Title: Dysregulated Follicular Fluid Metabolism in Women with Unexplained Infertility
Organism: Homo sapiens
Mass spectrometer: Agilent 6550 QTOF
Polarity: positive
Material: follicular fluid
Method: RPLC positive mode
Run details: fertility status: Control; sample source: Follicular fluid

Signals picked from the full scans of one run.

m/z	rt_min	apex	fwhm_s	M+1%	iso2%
265.177	5.33	1.9e3	32	-	-
318.261	5.33	1.9e3	34	-	-
157.122	5.33	1.8e3	57	-	-
258.204	5.33	1.7e3	24	-	-
285.177	5.33	1.6e3	32	-	-
343.188	5.33	1.5e3	47	-	-
103.054	5.38	1.2e4	34	-	-
446.252	5.38	1.0e4	34	27	-
281.101	5.38	1.0e4	34	16	-
369.168	5.38	9.4e3	27	21	-
228.194	5.38	7.7e3	34	-	-
300.214	5.38	6.6e3	42	-	-
413.175	5.38	5.8e3	30	-	-
328.230	5.38	5.7e3	39	-	-
169.122	5.38	4.4e3	55	-	-
505.308	5.38	4.2e3	23	-	-
431.201	5.38	4.0e3	34	-	-
719.272	5.38	3.5e3	15	-	-
216.122	5.38	3.4e3	19	-	-
457.235	5.38	3.0e3	27	-	-
168.138	5.38	2.9e3	23	-	-
536.209	5.38	2.8e3	38	-	-
203.106	5.38	2.7e3	59	-	-
466.220	5.38	2.5e3	27	-	-
263.089	5.38	2.2e3	19	-	-
216.194	5.38	2.2e3	24	-	-
145.049	5.38	2.0e3	18	-	-
265.105	5.38	2.0e3	66	-	-
412.177	5.38	1.8e3	14	-	-
104.060	5.38	1.8e3	19	-	-
250.178	5.38	1.7e3	15	-	-
197.152	5.45	1.0e4	46	-	-
425.134	5.45	8.8e3	27	26	-
331.170	5.45	7.4e3	19	-	-
308.184	5.45	6.2e3	15	-	-
460.253	5.45	5.2e3	18	26	-
275.129	5.45	3.7e3	19	-	-
300.180	5.45	3.2e3	38	-	-
274.197	5.45	2.8e3	35	-	-
186.184	5.45	2.3e3	63	-	-
315.176	5.45	1.9e3	22	-	-
152.062	5.49	1.0e4	11	-	-
151.030	5.49	9.5e3	15	-	-
153.126	5.49	8.2e3	34	-	-
143.085	5.49	7.9e3	22	-	-
201.126	5.49	7.6e3	29	18	-
116.060	5.49	7.0e3	19	-	-
474.230	5.49	5.8e3	15	-	-
230.072	5.49	4.6e3	19	-	-
271.168	5.49	4.2e3	25	-	-
102.046	5.49	4.0e3	22	-	-
373.174	5.49	3.6e3	15	-	-
171.080	5.49	2.7e3	18	-	-
185.094	5.49	2.5e3	38	-	-
327.006	5.49	2.5e3	25	-	-
329.003	5.49	2.4e3	27	-	-
143.997	5.49	1.7e3	50	-	-
242.209	5.49	1.3e3	23	-	-
303.193	5.56	6.8e3	34	24	-
193.121	5.56	6.5e3	94	-	-
501.350	5.56	6.0e3	22	-	-
572.390	5.56	5.5e3	22	42	-
131.048	5.56	3.1e3	38	-	-
232.073	5.56	1.9e3	22	-	-
165.126	5.63	1.1e4	38	14	-
173.095	5.63	8.2e3	19	-	-
158.072	5.63	8.0e3	11	-	-
191.084	5.63	6.6e3	26	-	-
175.111	5.63	6.3e3	45	-	-
499.335	5.63	6.2e3	11	-	-
117.090	5.63	5.7e3	464	-	-
216.137	5.63	5.2e3	19	-	-
157.064	5.63	5.0e3	19	-	-
345.198	5.63	4.9e3	19	-	-
144.056	5.63	4.9e3	22	-	-
192.138	5.63	3.3e3	62	-	-
253.142	5.63	2.7e3	54	-	-
420.229	5.63	2.4e3	34	-	-
144.137	5.63	2.3e3	15	-	-
250.085	5.63	2.1e3	22	-	-
267.192	5.63	1.8e3	41	-	-
372.257	5.69	9.3e3	19	-	-
360.235	5.69	9.0e3	15	-	-
209.116	5.69	8.7e3	75	-	-
127.038	5.69	7.6e3	22	-	-
483.303	5.69	7.6e3	14	-	-
142.121	5.69	6.8e3	15	-	-
339.235	5.69	5.7e3	15	-	-
237.111	5.69	5.6e3	26	-	-
375.196	5.69	4.7e3	14	-	-
167.142	5.69	4.3e3	70	-	-
255.121	5.69	3.4e3	29	-	-
361.234	5.69	3.1e3	15	-	-
105.033	5.69	2.9e3	27	-	-
217.120	5.69	2.8e3	72	-	-
207.099	5.69	2.6e3	14	-	-
231.136	5.69	2.4e3	65	-	-
183.173	5.69	2.3e3	33	-	-
400.285	5.69	2.3e3	29	-	-
249.147	5.69	2.2e3	70	-	-
317.170	5.69	2.1e3	22	-	-
263.162	5.69	2.0e3	54	-	-
189.091	5.69	1.8e3	34	-	-
165.163	5.69	1.7e3	30	-	-
349.232	5.69	1.7e3	23	-	-
299.183	5.69	1.6e3	15	-	-
346.211	5.69	1.5e3	18	-	-
201.162	5.69	1.4e3	62	-	-
291.172	5.69	1.3e3	23	-	-
366.718	5.69	1.3e3	113	-	-
331.041	5.75	1.1e4	27	-	-
162.127	5.75	1.0e4	14	-	-
177.087	5.75	9.8e3	23	-	-
180.138	5.75	8.6e3	11	-	-
284.999	5.75	8.2e3	23	-	-
309.184	5.75	7.9e3	27	-	-
275.198	5.75	5.4e3	29	-	-
391.192	5.75	5.4e3	19	-	-
283.150	5.75	5.1e3	14	-	-
353.023	5.75	4.5e3	22	-	-
223.167	5.75	4.0e3	108	-	-
386.238	5.75	4.0e3	14	-	-
265.180	5.75	3.6e3	31	-	-
338.230	5.75	3.5e3	14	-	-
260.256	5.75	3.5e3	19	-	-
128.142	5.75	3.2e3	38	-	-
490.241	5.75	2.7e3	19	-	-
382.257	5.75	1.9e3	14	-	-
277.177	5.75	1.8e3	70	-	-
184.169	5.75	1.7e3	14	-	-
247.166	5.75	1.5e3	43	-	-
189.162	5.75	1.2e3	34	-	-
369.246	5.81	1.2e4	15	-	-
179.142	5.81	1.1e4	27	-	-
561.470	5.81	7.5e3	19	-	-
386.272	5.81	5.4e3	15	-	-
149.107	5.81	4.3e3	22	-	-
150.091	5.81	3.7e3	15	-	-
234.184	5.81	2.2e3	19	-	-
325.178	5.81	1.8e3	33	-	-
533.402	5.87	8.4e3	15	-	-
407.223	5.87	5.1e3	15	-	-
575.485	5.87	1.9e3	18	-	-
491.254	5.95	1.2e4	26	35	-
275.173	5.95	1.1e4	29	16	-
358.249	5.95	1.1e4	33	21	-
414.212	5.95	9.3e3	22	-	-
449.345	5.95	7.4e3	36	26	-
136.111	5.95	6.9e3	39	-	-
302.186	5.95	6.4e3	25	-	-
207.606	5.95	5.9e3	26	-	-
302.267	5.95	5.7e3	40	-	-
383.261	5.95	4.6e3	15	-	-
461.345	5.95	4.3e3	18	-	-
796.564	5.95	4.2e3	22	44	-
405.242	5.95	4.0e3	15	-	-
825.429	5.95	3.5e3	22	-	-
293.107	5.95	3.0e3	22	-	-
450.180	5.95	2.3e3	25	-	-
348.263	5.95	1.8e3	22	-	-
505.407	5.95	1.5e3	18	-	-
419.300	5.95	1.4e3	18	-	-
235.132	6.01	1.1e4	29	-	-
421.240	6.01	9.9e3	18	-	-
416.283	6.01	8.5e3	22	-	-
413.134	6.01	3.2e3	36	-	-
208.142	6.01	2.7e3	18	-	-
433.313	6.01	2.1e3	18	-	-
199.167	6.01	1.8e3	55	-	-
273.183	6.07	1.2e4	24	25	-
413.270	6.07	8.9e3	14	36	-
425.153	6.07	6.5e3	49	27	-
181.157	6.07	4.2e3	43	-	-
299.138	6.07	3.4e3	53	-	-
455.297	6.07	3.2e3	18	-	-
654.341	6.07	2.9e3	14	-	-
318.253	6.07	2.8e3	28	-	-
562.290	6.07	2.1e3	14	-	-
477.376	6.07	1.6e3	25	-	-
448.231	6.12	1.2e4	44	41	-
283.116	6.12	7.8e3	40	-	-
435.249	6.12	7.0e3	14	-	-
429.187	6.12	5.9e3	39	25	-
474.244	6.12	5.9e3	32	31	-
430.297	6.12	5.7e3	20	-	-
265.193	6.12	4.6e3	17	-	-
193.157	6.12	4.6e3	87	-	-
493.268	6.12	4.3e3	27	-	-
444.294	6.12	3.7e3	32	-	-
529.380	6.12	3.3e3	21	-	-
304.282	6.12	3.0e3	52	-	-
469.320	6.12	2.8e3	32	-	-
158.097	6.12	2.7e3	29	-	-
427.247	6.12	2.2e3	13	-	-
351.192	6.12	1.7e3	22	-	-
148.112	6.12	1.6e3	32	-	-
373.217	6.12	1.6e3	19	-	-
340.249	6.18	1.2e4	28	-	-
635.362	6.18	7.6e3	13	-	-
271.077	6.18	7.5e3	31	-	-
511.285	6.18	7.0e3	13	-	-
107.049	6.18	5.7e3	251	-	-
360.271	6.18	4.5e3	28	-	-
288.211	6.18	4.4e3	24	-	-
513.284	6.18	3.9e3	13	-	-
412.249	6.18	2.5e3	21	-	-
301.211	6.18	2.5e3	40	-	-
469.180	6.18	2.0e3	77	-	-
301.177	6.18	1.9e3	79	-	-
261.183	6.18	1.9e3	27	-	-
285.217	6.18	1.7e3	47	-	-
457.238	6.18	1.6e3	21	-	-
362.266	6.24	9.8e3	31	26	-
325.225	6.24	8.1e3	14	-	-
390.271	6.24	7.6e3	21	-	-
455.276	6.24	6.9e3	27	29	-
683.422	6.24	6.0e3	21	45	-
699.401	6.24	6.0e3	14	-	-
504.334	6.24	5.8e3	27	-	-
473.218	6.24	5.7e3	31	-	-
443.280	6.24	5.7e3	14	-	-
411.246	6.24	5.4e3	27	-	-
150.127	6.24	5.3e3	31	-	-
436.249	6.24	4.7e3	24	-	-
350.204	6.24	4.3e3	14	-	-
465.263	6.24	4.3e3	14	-	-
211.167	6.24	4.2e3	38	-	-
369.180	6.24	3.9e3	24	-	-
182.153	6.24	3.3e3	21	-	-
221.116	6.24	3.0e3	65	-	-
394.233	6.24	2.9e3	21	-	-
203.141	6.24	2.9e3	92	-	-
182.189	6.24	2.8e3	14	-	-
283.186	6.24	2.8e3	46	-	-
564.306	6.24	2.4e3	21	-	-
267.196	6.24	1.9e3	17	-	-
355.220	6.29	6.5e3	27	-	-
457.295	6.29	6.4e3	14	48	-
138.090	6.29	6.1e3	14	-	-
350.171	6.29	5.2e3	27	-	-
217.157	6.29	4.1e3	74	-	-
237.182	6.29	4.1e3	72	-	-
391.271	6.29	3.7e3	27	-	-
205.157	6.29	3.4e3	38	-	-
241.097	6.29	1.7e3	39	-	-
384.769	6.35	9.4e3	17	53	-
474.322	6.35	5.9e3	27	-	-
414.225	6.35	5.2e3	30	-	-
291.193	6.35	3.3e3	43	-	-
195.173	6.35	3.0e3	44	-	-
352.168	6.35	2.3e3	24	-	-
458.238	6.35	2.3e3	31	-	-
458.326	6.35	1.5e3	27	-	-
103.054	6.41	8.8e3	69	-	-
277.180	6.41	8.7e3	27	22	-
425.307	6.41	8.6e3	17	-	-
504.274	6.41	8.0e3	24	32	-
453.164	6.41	8.0e3	34	29	-
434.777	6.41	7.8e3	14	54	-
494.251	6.41	4.7e3	20	-	-
104.061	6.41	4.1e3	36	-	-
308.195	6.41	4.0e3	30	-	-
459.218	6.41	3.4e3	20	-	-
488.336	6.41	3.3e3	14	-	-
428.283	6.41	2.7e3	37	-	-
440.208	6.41	2.3e3	24	-	-
385.162	6.41	2.2e3	46	-	-
117.069	6.46	1.1e4	141	-	-
437.309	6.46	9.4e3	33	-	-
295.116	6.46	9.0e3	27	17	-
441.204	6.46	8.9e3	27	36	-
366.261	6.46	8.5e3	36	-	-
149.095	6.46	7.8e3	30	-	-
438.315	6.46	6.2e3	24	-	-
330.260	6.46	5.5e3	30	-	-
571.318	6.46	4.8e3	23	-	-
564.239	6.46	3.7e3	36	-	-
488.300	6.46	3.2e3	20	-	-
625.270	6.46	2.4e3	55	-	-
403.172	6.46	2.4e3	52	-	-
500.296	6.46	2.4e3	20	-	-
508.359	6.46	2.3e3	24	-	-
317.209	6.52	1.1e4	20	24	-
107.085	6.52	1.1e4	58	-	-
525.284	6.52	8.7e3	13	-	-
397.197	6.52	6.3e3	34	35	-
133.064	6.52	5.5e3	66	-	-
485.269	6.52	5.1e3	30	-	-
102.046	6.52	3.3e3	62	-	-
290.266	6.52	2.9e3	46	-	-
387.248	6.52	2.7e3	20	-	-
481.403	6.52	2.4e3	20	-	-
224.199	6.52	2.1e3	33	-	-
198.184	6.52	1.8e3	20	-	-
112.999	6.52	1.8e3	39	-	-
373.175	6.52	1.6e3	13	-	-
201.053	6.58	1.0e4	29	-	-
386.287	6.58	8.9e3	49	31	-
309.184	6.58	7.6e3	30	-	-
221.152	6.58	4.7e3	50	-	-
346.292	6.58	3.4e3	17	-	-
713.411	6.58	3.3e3	35	-	-
241.203	6.58	3.3e3	20	-	-
530.293	6.58	2.0e3	17	-	-
177.162	6.58	1.9e3	50	-	-
343.291	6.63	7.8e3	28	-	-
139.121	6.63	7.4e3	16	-	-
331.128	6.63	7.0e3	29	-	-
244.225	6.63	3.9e3	36	-	-
441.784	6.63	3.6e3	16	55	-
200.199	6.63	3.3e3	29	-	-
214.215	6.63	2.1e3	33	-	-
225.182	6.63	2.0e3	75	-	-
253.156	6.63	1.6e3	43	-	-
207.114	6.63	1.6e3	19	-	-
265.213	6.63	1.6e3	20	-	-
325.141	6.69	8.8e3	30	21	-
251.068	6.69	8.6e3	30	-	-
223.074	6.69	8.5e3	30	-	-
167.083	6.69	8.0e3	70	-	-
195.080	6.69	5.7e3	30	-	-
240.230	6.69	5.0e3	35	-	-
179.083	6.69	4.5e3	42	-	-
191.141	6.69	4.4e3	119	-	-
284.126	6.69	3.6e3	30	-	-
177.067	6.69	2.5e3	66	-	-
519.313	6.69	1.8e3	30	-	-
175.015	6.69	1.7e3	51	-	-
267.173	6.74	1.1e4	46	22	-
165.069	6.74	8.1e3	51	-	-
347.123	6.74	6.3e3	23	-	-
288.253	6.74	6.1e3	22	-	-
219.173	6.74	5.0e3	134	-	-
195.116	6.74	3.8e3	157	-	-
225.161	6.74	3.7e3	104	-	-
116.106	6.74	3.3e3	131	-	-
178.076	6.74	3.1e3	42	-	-
359.273	6.74	2.3e3	28	-	-
227.141	6.74	1.9e3	78	-	-
171.116	6.79	9.3e3	54	19	-
119.049	6.79	9.2e3	94	-	-
152.062	6.79	6.9e3	64	-	-
233.188	6.79	6.9e3	51	23	-
230.246	6.79	6.7e3	72	-	-
374.283	6.79	5.5e3	32	34	-
645.446	6.79	5.0e3	34	51	-
229.156	6.79	4.7e3	54	-	-
335.197	6.79	4.1e3	31	-	-
163.147	6.79	2.7e3	215	-	-
249.111	6.79	2.4e3	42	-	-
619.510	6.79	2.2e3	25	-	-
150.134	6.79	2.1e3	16	-	-
121.100	6.84	1.2e4	41	-	-
133.100	6.84	1.2e4	110	-	-
129.068	6.84	8.1e3	107	-	-
469.289	6.84	5.7e3	42	31	-
627.436	6.84	4.2e3	25	45	-
156.091	6.84	3.0e3	88	-	-
166.076	6.84	2.2e3	48	-	-
483.348	6.84	2.0e3	15	-	-
241.194	6.84	1.8e3	48	-	-
419.314	6.84	1.7e3	29	-	-
754.479	6.84	1.6e3	13	-	-
411.196	6.84	1.5e3	27	-	-
198.136	6.84	1.5e3	27	-	-
173.131	6.89	1.1e4	104	16	-
448.342	6.89	1.1e4	28	-	-
201.162	6.89	8.6e3	61	-	-
147.116	6.89	8.1e3	116	-	-
425.266	6.89	7.5e3	25	-	-
143.084	6.89	7.0e3	110	-	-
199.147	6.89	6.9e3	70	-	-
187.147	6.89	6.7e3	107	-	-
185.131	6.89	6.5e3	104	-	-
177.126	6.89	6.5e3	48	-	-
169.101	6.89	6.1e3	41	-	-
420.312	6.89	6.1e3	25	-	-
183.115	6.89	5.4e3	107	-	-
211.146	6.89	5.2e3	113	-	-
197.130	6.89	5.2e3	107	-	-
241.157	6.89	5.2e3	41	-	-
340.234	6.89	4.5e3	32	-	-
430.321	6.89	4.3e3	18	-	-
441.245	6.89	3.2e3	38	-	-
518.307	6.89	3.2e3	37	-	-
231.172	6.89	3.0e3	84	-	-
181.099	6.89	2.7e3	128	-	-
478.294	6.89	2.7e3	42	-	-
214.251	6.89	2.5e3	36	-	-
158.105	6.89	2.1e3	39	-	-
379.241	6.89	1.8e3	32	-	-
493.367	6.89	1.8e3	31	-	-
424.267	6.89	1.7e3	22	-	-
170.106	6.89	1.6e3	24	-	-
395.144	6.89	1.5e3	24	-	-
126.046	6.89	1.4e3	19	-	-
215.178	6.96	1.1e4	38	19	-
395.253	6.96	9.5e3	35	34	-
153.068	6.96	7.9e3	28	-	-
213.162	6.96	7.8e3	55	-	-
